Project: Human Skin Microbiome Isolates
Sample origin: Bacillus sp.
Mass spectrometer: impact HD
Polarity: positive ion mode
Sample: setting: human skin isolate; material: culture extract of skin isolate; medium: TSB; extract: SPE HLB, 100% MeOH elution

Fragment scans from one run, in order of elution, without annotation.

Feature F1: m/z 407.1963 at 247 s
70.0260 8
84.0446 4
96.9928 3
110.0379 6
120.0498 2
129.0730 3
130.9737 8
136.0473 4
148.9858 4
155.0568 2
164.9602 4
166.9970 4
197.1079 8
211.1231 8
226.1378 3
263.0702 3
287.1514 2
351.1310 11
352.1318 2
407.1955 100

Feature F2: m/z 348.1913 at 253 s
68.9950 3
111.9955 2
113.0280 100
114.0314 11
130.9723 4
148.9841 3
155.0540 3
166.9953 3
269.1009 2

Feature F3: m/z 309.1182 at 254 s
107.0516 4
115.0048 17
130.9735 12
137.0677 4
148.9848 9
166.9965 8
247.1663 4
309.1176 100

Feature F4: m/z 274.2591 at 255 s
70.0256 3
88.0400 10
102.0565 3
105.0352 3
106.0519 9
110.0440 3
130.9769 3
178.0576 3
211.1243 3
256.2463 31
257.2500 3
274.2585 100

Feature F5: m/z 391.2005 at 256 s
86.0581 2
116.0385 2
123.0118 2
130.9732 4
133.0731 2
148.9886 2
211.9877 2
239.9939 12
240.9945 2
258.0049 9
389.2056 5
391.2004 100

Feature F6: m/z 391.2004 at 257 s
112.0556 8
130.9732 6
148.9844 12
166.9986 7
169.1092 6
178.0165 6
197.1016 8
205.0182 5
239.9955 10
258.0065 7
303.1232 5
389.2131 12
391.1996 100

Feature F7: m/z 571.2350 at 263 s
70.0257 10
86.0247 8
110.0379 6
129.0721 19
130.9709 7
136.0495 6
146.0356 5
171.0537 8
186.0998 5
187.0012 4
191.0009 4
195.0413 25
209.0591 23
211.1237 5
213.0524 14
226.1358 6
229.1339 5
263.1200 5
281.0843 51
295.1022 58
299.0976 42
300.1024 7
319.1692 5
329.1443 5
341.1299 6
367.1280 12
381.1425 45
382.1445 10
385.1375 33
386.1421 11
437.2136 5
467.1812 30
471.1764 14
472.1866 8
485.2729 4
571.2346 100

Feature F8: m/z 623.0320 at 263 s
125.9617 4
269.9214 5
287.9336 5
289.9295 7
290.9135 4
291.9259 4
329.9478 4
331.9425 12
333.9391 4
351.9501 10
353.9454 5
373.9549 5
393.9623 23
395.9577 4
413.9695 15
415.9661 15
455.9827 20
457.9775 7
475.9890 23
477.9850 39
478.9833 4
540.0039 100
541.0063 9
558.0146 36
559.0175 4
623.0314 81

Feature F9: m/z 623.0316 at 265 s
125.9617 5
269.9215 4
287.9341 4
289.9295 8
290.9135 5
291.9239 5
311.9346 4
329.9465 5
331.9429 13
333.9377 5
351.9502 10
352.9330 4
353.9461 5
373.9552 6
393.9622 23
395.9592 5
413.9698 16
415.9651 15
455.9821 21
457.9771 7
475.9884 25
477.9845 39
478.9810 4
540.0035 100
541.0062 10
558.0145 35
623.0321 81

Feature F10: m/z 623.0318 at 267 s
125.9621 4
269.9222 4
287.9340 5
289.9288 8
290.9131 5
291.9238 4
309.9399 4
329.9455 4
331.9424 13
333.9381 4
351.9508 9
352.9340 3
353.9449 4
373.9548 4
393.9626 25
395.9600 5
413.9693 15
415.9651 13
455.9829 21
457.9788 7
475.9892 23
477.9849 40
478.9803 3
540.0038 100
541.0060 9
558.0150 31
623.0317 78

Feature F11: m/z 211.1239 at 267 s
70.0265 62
72.0050 8
86.0603 16
92.9848 6
98.0260 77
111.9962 5
114.0585 33
126.0484 6
127.0580 10
130.9734 16
134.9948 5
138.0997 69
139.1031 11
153.0397 19
154.0475 100
155.0515 13
155.1274 20
166.1001 12
167.1343 6
183.1273 29
194.0953 14
197.1040 6
211.1230 99

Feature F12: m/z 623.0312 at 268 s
125.9613 4
269.9210 4
287.9332 5
289.9297 8
290.9132 5
291.9252 5
311.9348 4
329.9458 4
331.9417 13
333.9378 5
349.9542 3
351.9505 10
353.9447 5
373.9543 5
393.9626 24
395.9598 4
413.9684 17
415.9655 16
455.9823 21
457.9790 6
475.9893 24
477.9846 40
478.9807 4
540.0031 100
541.0053 8
558.0149 35
623.0313 76
